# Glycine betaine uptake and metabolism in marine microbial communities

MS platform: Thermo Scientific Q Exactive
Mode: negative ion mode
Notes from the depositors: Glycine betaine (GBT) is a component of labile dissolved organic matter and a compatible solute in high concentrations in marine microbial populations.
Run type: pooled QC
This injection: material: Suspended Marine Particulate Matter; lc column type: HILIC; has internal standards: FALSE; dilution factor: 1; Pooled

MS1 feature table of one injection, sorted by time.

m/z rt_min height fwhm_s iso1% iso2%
150.0664 20.64 6.3e5 1 - -
95.0239 20.64 6.0e5 1 - -
98.0236 20.64 5.9e5 2 - -
81.0446 20.64 5.7e5 1 - -
65.9972 20.64 5.3e5 3 - -
105.0447 20.64 5.2e5 2 - -
120.0556 20.64 5.1e5 1 - -
107.0240 20.64 5.1e5 1 - -
110.0349 20.64 4.7e5 1 - -
121.0509 20.64 4.7e5 1 - -
97.0396 20.64 4.6e5 3 - -
60.8694 20.64 9.8e5 3 - -
60.9830 20.67 1.2e6 3 - -
60.8691 20.69 1.1e6 1 - -
60.9669 20.69 2.5e6 2 - -
90.9702 20.69 1.4e6 1 - -
109.0396 20.69 2.7e6 2 - -
60.8695 20.69 1.2e6 2 - -
105.0447 20.69 7.2e5 1 - -
134.0350 20.69 7.0e5 4 - -
130.0400 20.69 6.8e5 1 - -
95.0239 20.69 5.8e5 3 - -
90.0086 20.69 5.2e5 2 - -
61.1146 20.70 1.3e6 2 - -
83.0239 20.71 2.9e6 1 - -
61.0358 20.71 5.3e5 3 - -
60.9829 20.72 1.3e6 4 - -
60.8695 20.72 7.3e5 1 - -
60.9672 20.73 2.3e6 1 - -
107.0352 20.74 2.9e6 1 - -
61.0173 20.74 2.3e6 1 - -
132.0557 20.74 1.5e6 6 - -
145.0510 20.74 1.3e6 1 - -
148.0507 20.74 1.0e6 1 - -
131.0353 20.74 1.0e6 1 - -
120.0556 20.74 7.9e5 1 - -
157.0511 20.74 7.3e5 1 - -
121.0509 20.74 6.9e5 1 - -
159.0668 20.74 6.1e5 2 - -
118.0400 20.74 5.9e5 1 - -
171.0669 20.74 5.9e5 1 - -
133.0509 20.74 5.7e5 1 - -
175.0619 20.74 4.8e5 1 - -
61.0172 20.76 1.3e6 2 - -
61.1145 20.76 1.3e6 2 - -
60.8695 20.76 1.2e6 2 - -
90.9702 20.77 1.3e6 18 - -
111.0553 20.77 4.6e5 1 - -
61.0167 20.80 2.0e6 1 - -
60.9830 20.80 1.2e6 4 - -
118.0399 20.80 5.9e5 1 - -
107.0352 20.80 2.7e6 3 - -
68.0130 20.80 1.9e6 1 - -
145.0510 20.80 1.7e6 1 - -
91.0290 20.80 1.6e6 3 - -
132.0557 20.80 1.3e6 2 - -
136.0506 20.80 1.3e6 1 - -
92.0242 20.80 1.2e6 1 - -
82.0286 20.80 1.2e6 1 - -
148.0507 20.80 1.0e6 3 - -
122.0349 20.80 9.4e5 2 - -
134.0350 20.80 8.9e5 1 - -
107.0240 20.80 8.5e5 1 - -
163.0617 20.80 8.3e5 2 - -
95.0239 20.80 8.2e5 2 - -
124.0506 20.80 7.5e5 1 - -
82.0398 20.80 7.2e5 4 - -
110.0348 20.80 6.6e5 1 - -
98.0236 20.80 6.5e5 4 - -
120.0556 20.80 6.4e5 2 - -
121.0508 20.80 6.3e5 1 - -
131.0353 20.80 6.2e5 2 - -
65.9972 20.80 6.1e5 2 - -
97.0396 20.80 6.1e5 1 - -
125.0345 20.80 6.0e5 1 - -
123.0554 20.80 5.8e5 2 - -
105.0446 20.80 5.6e5 4 - -
150.0664 20.80 5.6e5 1 - -
111.0552 20.80 5.5e5 1 - -
175.0619 20.80 5.3e5 1 - -
74.0235 20.80 5.1e5 4 - -
121.0397 20.80 4.7e5 2 - -
171.0668 20.80 4.6e5 1 - -
137.0347 20.80 4.6e5 1 - -
130.0400 20.80 4.6e5 2 - -
99.0188 20.80 4.5e5 2 - -
66.0085 20.81 9.2e5 3 - -
61.0172 20.81 1.2e6 2 - -
60.9670 20.82 1.7e6 2 - -
60.8691 20.82 9.2e5 2 - -
132.9833 20.82 4.8e5 52 - -
65.0133 20.83 1.7e6 1 - -
60.9831 20.83 1.2e6 4 - -
61.0012 20.84 9.0e5 1 - -
60.8694 20.85 7.3e5 5 - -
60.8695 20.86 9.3e5 2 - -
60.9666 20.89 3.0e6 1 - -
61.0175 20.89 8.2e5 2 - -
68.0130 20.89 1.4e6 1 - -
82.0286 20.89 7.1e5 1 - -
